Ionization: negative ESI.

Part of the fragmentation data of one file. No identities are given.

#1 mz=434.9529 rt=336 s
ProductMz, Abundance [%]
434.9528, 100

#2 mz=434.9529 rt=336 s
ProductMz, Abundance [%]
434.9529, 100
398.9763, 39
362.9995, 18
96.9602, 16
327.0234, 12
202.0788, 10

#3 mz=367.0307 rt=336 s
ProductMz, Abundance [%]
367.0307, 100

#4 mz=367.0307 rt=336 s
ProductMz, Abundance [%]
367.0315, 100
331.0549, 56
190.0511, 55
295.0780, 30
202.0788, 22
323.2593, 21

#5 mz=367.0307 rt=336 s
ProductMz, Abundance [%]
367.0311, 100
331.0545, 55
295.0779, 27
299.1087, 18
259.1010, 16

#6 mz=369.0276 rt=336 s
ProductMz, Abundance [%]
369.0280, 100
333.0516, 36
202.0788, 19
295.0778, 18
331.0541, 17

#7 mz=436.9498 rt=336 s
ProductMz, Abundance [%]
436.9499, 100
434.9529, 55

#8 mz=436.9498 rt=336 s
ProductMz, Abundance [%]
436.9499, 100
400.9734, 31
202.0788, 15
364.9965, 12
190.0507, 12
96.9601, 11
367.1424, 11
398.9757, 7
362.9993, 7
327.0236, 6
291.0461, 4
329.0206, 4
368.1448, 4

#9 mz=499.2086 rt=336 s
ProductMz, Abundance [%]
499.2086, 100

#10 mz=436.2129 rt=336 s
ProductMz, Abundance [%]
436.2129, 100

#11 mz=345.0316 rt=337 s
ProductMz, Abundance [%]
345.0316, 100

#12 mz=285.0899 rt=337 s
ProductMz, Abundance [%]
285.0900, 100
